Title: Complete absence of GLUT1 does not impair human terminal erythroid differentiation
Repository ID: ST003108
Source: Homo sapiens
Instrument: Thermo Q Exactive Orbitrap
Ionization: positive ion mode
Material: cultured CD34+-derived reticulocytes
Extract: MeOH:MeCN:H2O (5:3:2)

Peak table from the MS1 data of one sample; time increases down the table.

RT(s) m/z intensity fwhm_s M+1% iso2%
41 380.1481 2.1e5 2 - -
41 192.9870 1.5e5 8 - -
41 178.9926 1.4e5 3 - -
41 338.9850 1.2e5 5 - -
41 283.0186 1.1e5 8 - -
41 342.8470 1.0e5 5 - -
41 174.8958 8.7e4 7 - -
41 262.1645 7.5e4 2 - -
41 217.1046 6.7e4 3 - -
41 305.0005 6.2e4 3 - -
41 198.8756 5.6e4 3 - -
41 485.9989 4.1e4 6 - -
41 193.0083 3.9e4 3 - -
41 199.1804 3.7e4 64 - -
41 462.9834 3.4e4 3 - -
41 284.8883 1.9e5 5 - -
41 278.8804 1.9e5 6 - -
41 124.9376 1.8e5 9 - -
41 140.0106 1.6e5 6 - -
41 171.1491 1.2e5 68 - -
41 302.1959 1.2e5 2 - -
41 300.8623 1.1e5 7 - -
41 173.0209 1.0e5 7 - -
41 320.8651 1.0e5 6 - -
41 86.0607 6.4e4 64 - -
41 129.0524 4.5e4 3 - -
41 147.1684 4.0e4 3 - -
41 238.9665 4.0e4 3 - -
41 344.8441 3.9e4 3 - -
42 400.8053 3.2e4 3 - -
42 358.8207 8.6e4 4 - -
42 237.9962 5.8e4 6 - -
42 244.8961 5.5e4 6 - -
42 98.0606 2.6e4 8 - -
43 135.0028 9.1e4 5 - -
43 117.1025 7.8e4 9 - -
43 145.0970 4.8e4 5 - -
43 478.2073 4.8e4 5 - -
43 398.8390 4.6e4 5 - -
43 416.7791 2.8e4 4 - -
43 230.9428 2.4e4 3 - -
43 113.0712 2.5e5 7 - -
43 382.8651 7.5e4 5 - -
43 420.8207 2.6e4 3 - -
43 306.8703 2.3e4 3 - -
43 129.1023 2.7e4 11 - -
44 88.0763 1.0e5 8 - -
44 284.1634 7.0e4 5 - -
44 76.0765 6.6e4 8 - -
44 79.0219 4.9e4 14 - -
44 87.0923 3.5e4 40 - -
44 104.0710 3.5e4 25 - -
44 90.0920 3.2e4 60 - -
44 106.0867 2.5e4 5 - -
44 89.0716 1.6e4 5 - -
44 379.2116 1.5e5 6 18 -
44 744.0815 4.0e4 24 - -
44 240.9246 3.1e4 4 - -
44 111.0556 2.2e4 59 - -
44 148.0425 2.0e4 4 - -
44 586.1680 1.9e4 2 - -
44 185.9793 1.7e4 3 - -
44 253.0080 1.5e4 3 - -
45 252.9458 4.0e4 4 - -
45 228.2321 3.4e4 62 - -
45 299.0132 3.3e4 7 - -
45 766.0630 2.1e4 5 - -
45 230.9638 1.0e5 5 - -
45 372.5445 8.9e4 39 26 -
45 349.0543 2.6e4 11 - -
45 124.0587 2.3e4 10 - -
46 208.9819 2.2e5 9 - -
46 450.0178 1.3e5 12 - -
46 182.0289 6.5e4 6 - -
46 471.9990 4.3e4 5 - -
46 652.0516 3.9e4 16 - -
46 364.0647 2.7e4 9 - -
46 293.0249 2.6e4 14 - -
46 246.9377 2.5e4 5 - -
46 319.1932 2.4e4 5 - -
46 116.1072 1.9e4 10 - -
46 141.0063 1.5e4 8 - -
46 159.0130 4.1e4 6 - -
46 219.0473 2.7e4 59 - -
46 235.1691 1.8e4 56 - -
46 245.0589 1.8e4 3 - -
46 460.1829 1.5e4 2 - -
46 123.0805 1.3e4 2 - -
47 613.1582 2.0e5 4 26 -
47 635.1400 7.8e4 3 27 -
47 317.1959 5.4e4 8 - -
47 332.0775 4.6e4 4 - -
47 133.9301 2.6e4 18 - -
47 657.1212 2.3e4 4 - -
47 547.1923 2.0e4 2 - -
47 183.0762 1.6e5 4 - -
47 233.0587 1.2e5 4 - -
47 200.1027 7.5e4 4 - -
47 637.1572 3.8e4 2 - -
47 659.1383 3.4e4 2 - -
47 615.1747 3.2e4 2 - -
47 76.0226 3.0e4 3 - -
47 290.0800 2.4e4 3 - -
47 116.0167 2.3e4 2 - -
47 142.0320 2.3e4 2 - -
47 240.1220 2.0e4 6 - -
47 291.0636 1.8e4 2 - -
47 224.9481 1.7e4 5 - -
48 412.1376 4.6e4 4 - -
48 155.0814 3.8e4 4 - -
48 234.0968 3.5e4 4 - -
48 308.5823 2.5e4 3 - -
48 133.0318 2.1e4 2 - -
48 350.0567 2.0e4 3 - -
48 150.0582 4.6e4 4 - -
48 72.0452 4.1e4 28 - -
48 342.0728 3.3e4 3 - -
48 492.1249 3.1e4 4 - -
48 277.0318 3.0e4 38 - -
48 190.9713 2.6e4 8 - -
48 159.1571 2.1e4 2 - -
48 153.1273 1.8e4 53 - -
48 115.0392 1.4e4 2 - -
48 424.1012 2.2e5 5 19 -
48 470.1432 1.4e5 4 23 -
48 140.9946 1.2e5 55 - -
48 306.0927 1.1e5 5 - -
48 320.0904 1.1e5 2 - -
48 396.1428 9.6e4 3 - -
48 328.0744 9.1e4 4 - -
48 180.0864 8.4e4 11 - -
48 171.0262 5.4e4 3 - -
48 248.1489 4.3e4 4 - -
48 410.1220 3.5e4 4 - -
48 256.0791 3.2e4 5 - -
48 352.1165 3.1e4 2 - -
48 136.0215 2.5e4 62 - -
48 147.0286 2.2e4 4 - -
48 97.0765 1.7e4 5 - -
49 131.9298 2.2e5 29 - -
49 187.0001 1.9e5 55 - -
49 198.0970 1.7e5 13 - -
49 172.9769 1.3e5 10 - -
49 313.0637 9.7e4 5 - -
49 193.9299 9.6e4 32 - -
49 133.9268 7.1e4 25 - -
49 291.0816 6.9e4 5 - -
49 168.0133 5.9e4 7 - -
49 149.9403 5.4e4 28 - -
49 148.0967 5.1e4 59 - -
49 446.0832 4.4e4 4 - -
49 139.0024 3.6e4 6 - -
49 175.0236 3.3e4 7 - -
49 131.0339 2.7e4 2 - -
49 263.0872 2.6e4 2 - -
49 193.0342 2.6e4 6 - -
49 158.0923 2.5e4 3 - -
49 111.0081 2.4e4 9 - -
49 151.9373 2.3e4 26 - -
49 238.0706 2.2e4 2 - -
49 87.0560 2.1e4 43 - -
49 673.1232 2.0e4 2 - -
49 158.0447 2.0e4 4 - -
49 126.9870 1.9e4 4 - -
49 230.9898 1.9e4 4 - -
49 225.0601 1.8e4 57 - -
49 262.1281 1.8e4 3 - -
49 329.0377 1.8e4 3 - -
49 122.9843 1.7e4 35 - -
49 413.2654 1.5e4 16 - -
49 117.0548 1.4e4 4 - -
49 210.0605 3.9e4 7 - -
49 269.1603 3.4e4 4 - -
49 229.9065 2.1e4 13 - -
49 356.0758 1.7e4 9 - -
50 144.9973 4.4e4 8 - -
50 344.0902 2.2e5 5 15 -
50 382.0141 1.0e5 7 - -
50 464.0175 5.6e4 8 - -
50 129.0182 5.4e4 8 - -
50 401.0605 3.5e4 11 - -
50 423.0420 2.0e4 3 - -
50 285.9169 1.7e4 50 - -
50 135.1168 1.4e4 3 - -
50 182.0810 2.8e5 5 - -
50 349.1171 1.6e5 4 15 -
50 165.0545 1.1e5 5 - -
50 123.0442 7.5e4 5 - -
50 288.1184 4.9e4 5 - -
50 174.9533 3.4e4 16 - -
50 113.1157 3.0e4 5 - -
50 172.9923 2.4e4 7 - -
50 410.0038 2.3e4 7 - -
50 114.0553 2.1e4 21 - -
50 188.0916 2.1e4 14 - -
50 519.1384 2.0e4 58 - -
50 154.9817 1.8e4 5 - -
50 142.9667 1.8e4 54 - -
50 268.1036 1.8e4 3 - -
50 336.1039 1.7e4 2 - -
50 399.3465 1.7e4 52 - -
50 170.0810 1.7e4 14 - -
50 93.0705 1.4e4 50 - -
50 119.0493 1.4e4 3 - -
51 199.0752 6.7e4 68 - -
51 146.0810 2.4e4 25 - -
51 465.9920 1.3e4 3 - -
51 71.0500 1.1e4 3 - -
51 136.0756 1.3e5 5 - -
51 150.9790 2.8e4 30 - -
51 136.9311 2.7e4 30 - -
51 204.0627 2.7e4 4 - -
51 604.1382 1.9e4 5 - -
51 118.0501 1.9e4 42 - -
51 148.9324 1.6e4 15 - -
52 223.0635 1.5e5 66 - -
52 388.1142 7.3e4 6 - -
52 218.1748 5.5e4 6 - -
52 411.9722 3.9e4 12 - -
52 213.1230 3.4e4 7 - -
52 147.0439 3.2e4 5 - -
52 183.0842 2.9e4 4 - -
52 688.1131 2.6e4 8 - -
52 437.1329 1.8e4 4 - -
52 404.0883 1.7e4 3 - -
52 364.1166 1.5e4 4 - -
52 334.0704 2.0e4 11 - -
52 238.9273 1.7e4 24 - -
52 96.0449 1.2e4 4 - -
53 101.0238 2.8e4 9 - -
53 158.0811 2.2e4 14 - -
53 177.9576 2.0e4 26 - -
53 129.9345 1.7e4 24 - -
53 150.0549 1.3e4 12 - -
53 75.0561 4.6e4 54 - -
53 168.9895 3.6e4 31 - -
53 257.2472 1.5e4 48 - -
53 212.0551 1.3e5 11 10 -
53 166.0498 3.8e4 13 - -
53 197.5068 3.0e4 14 - -
53 554.1753 1.9e4 53 - -
53 107.0495 1.7e4 5 - -
53 339.1035 1.6e4 2 - -
53 473.9725 1.6e4 8 - -
53 174.0396 1.5e4 10 - -
53 137.0960 1.4e4 49 - -
53 97.0766 1.4e4 30 - -
54 258.0605 2.0e5 12 11 -
54 194.0446 1.8e5 10 11 -
54 375.9956 4.1e4 11 - -
54 130.9818 3.9e4 10 - -
54 209.0149 3.6e4 10 - -
54 176.0341 3.6e4 10 - -
54 138.0185 2.9e4 11 - -
54 73.0292 2.5e4 11 - -
54 180.5154 1.7e4 9 - -
54 298.0813 1.4e4 49 - -
54 122.0602 1.3e4 4 - -
54 665.1274 2.1e5 6 47 12
54 179.0926 5.2e4 26 - -
54 687.1092 4.7e4 8 - -
54 71.0612 4.3e4 42 - -
54 189.5206 3.8e4 12 - -
54 255.2316 3.0e4 62 - -
54 222.0394 2.4e4 10 - -
54 283.2628 2.3e4 57 - -
54 345.8932 2.2e4 53 - -
54 188.5015 1.9e4 8 - -
54 237.2211 1.8e4 48 - -
54 201.0286 1.7e4 8 - -
54 453.1708 1.5e4 5 - -
54 197.1030 1.5e4 4 - -
54 143.0814 1.5e4 8 - -
55 582.1567 1.3e5 8 26 -
55 99.0558 1.1e5 38 - -
55 371.1008 1.1e5 69 - -
55 153.9977 7.6e4 10 - -
55 297.0821 7.1e4 64 - -
55 240.0499 6.4e4 12 - -
55 131.0816 4.4e4 58 - -
55 84.0563 3.7e4 36 - -
55 176.0375 3.6e4 10 - -
55 294.1541 3.3e4 7 - -
55 72.0690 3.0e4 5 - -
55 117.0661 2.7e4 33 - -
55 392.0397 2.2e4 10 - -
55 128.0707 2.2e4 23 - -
55 167.1430 2.2e4 58 - -
55 660.1718 2.1e4 7 - -
55 156.0290 1.8e4 10 - -
55 380.1116 1.7e4 6 - -
55 610.1835 1.6e4 51 - -
55 154.9416 1.6e4 35 - -
55 598.1309 1.6e4 3 - -
55 73.0656 1.5e5 57 - -
55 69.0708 1.1e5 58 - -
55 630.0700 1.0e5 27 21 -
55 216.1592 2.4e4 9 - -
55 99.0141 2.4e4 9 - -
55 444.0310 2.2e4 16 - -
55 126.0551 2.1e4 59 - -
55 268.0448 2.0e4 13 - -
55 325.0561 1.8e4 6 - -
55 374.9879 1.6e4 12 - -
55 377.9957 1.6e4 3 - -
55 151.0241 1.3e4 8 - -
55 71.0864 1.3e4 45 - -
55 84.0815 1.4e5 56 - -
55 333.5693 6.4e4 14 - -
55 426.9910 4.7e4 15 - -
55 210.9326 2.2e4 31 - -
55 224.0625 2.1e4 57 - -
55 595.1356 1.8e4 50 - -
55 127.0867 1.5e4 21 - -
55 152.0566 1.4e4 14 - -
55 375.2231 1.4e4 3 - -
56 136.0618 9.3e4 58 - -
56 114.9718 3.5e4 55 - -
56 97.9693 3.1e4 56 - -
56 281.0507 2.5e4 57 - -
56 211.9404 1.7e4 38 - -
56 240.1225 2.8e4 28 - -
56 215.9116 1.7e4 36 - -
56 375.1138 1.7e4 4 - -
56 142.9594 1.6e4 48 - -
56 610.0932 1.5e4 18 - -
56 78.9997 1.4e4 4 - -
56 227.2003 1.3e4 46 - -
57 742.1949 1.2e4 3 - -
57 188.1153 3.6e4 8 - -
57 103.0758 2.3e4 53 - -
58 185.0419 1.1e5 12 - -
58 149.0448 7.6e4 60 - -
58 98.0718 5.7e4 58 - -
58 609.0913 5.4e4 25 - -
58 606.0837 2.5e4 24 - -
58 126.1027 2.4e4 37 - -
58 373.0971 2.2e4 56 - -
58 276.1438 2.1e4 8 - -
58 237.0862 1.4e4 5 - -
58 169.1223 1.3e4 44 - -
58 151.1117 1.3e4 43 - -
58 430.0409 1.2e4 31 - -
58 101.0966 1.5e5 59 - -
58 589.0435 2.8e4 26 - -
58 251.1057 2.6e4 9 - -
58 446.1198 1.5e4 46 - -
58 113.0965 1.5e4 53 - -
58 293.1744 1.4e4 50 - -
58 112.9671 1.2e4 3 - -
58 404.1118 1.1e4 3 - -
59 138.0549 8.0e4 28 - -
59 88.0845 4.5e4 56 - -
59 181.5319 1.5e4 10 - -
59 109.0764 1.4e4 49 - -
59 233.9820 9.4e3 6 - -
59 261.4907 9.4e3 4 - -
59 103.0394 2.9e4 13 - -
59 233.1129 2.4e4 9 - -
59 135.0680 1.5e4 2 - -
60 90.0090 1.7e4 13 - -
60 124.0588 1.0e4 35 - -
60 351.0405 7.4e4 7 - -
60 186.0759 4.8e4 20 - -
60 234.0792 1.4e4 3 - -
60 233.0917 1.3e4 4 - -
60 186.1851 1.1e4 4 - -
60 410.1584 1.1e4 2 - -
61 96.0562 1.1e4 13 - -
61 117.0548 1.1e4 3 - -
61 99.0141 3.9e4 6 - -
62 262.1646 4.4e4 7 - -
62 75.0269 3.1e4 51 - -
62 220.1367 1.9e4 2 - -
62 304.1497 1.5e4 6 - -
62 118.0688 1.2e4 41 - -
62 71.5303 1.1e4 8 - -
62 526.9531 1.0e4 4 - -
62 103.0871 9.3e3 17 - -
62 204.0865 1.8e5 25 - -
62 221.0918 5.9e4 8 - -
62 162.0582 5.9e4 10 - -
62 203.0813 4.2e4 7 - -
62 97.1017 1.4e4 50 - -
62 83.0395 1.3e4 38 - -
62 85.0893 1.2e4 20 - -
62 85.0848 9.9e3 9 - -
63 608.0880 2.5e5 25 - -
63 151.0964 1.3e5 8 - -
63 89.0603 3.2e4 17 - -
63 584.0881 2.2e4 27 - -
63 196.1542 1.8e4 7 - -
63 662.0068 1.3e4 18 - -
63 406.0126 1.1e4 20 - -
63 189.0521 1.1e4 5 - -
63 159.1379 2.4e4 51 - -
63 290.1342 2.3e4 8 - -
63 202.1072 1.7e4 9 - -
63 168.1229 1.5e4 6 - -
63 210.1122 1.3e4 12 - -
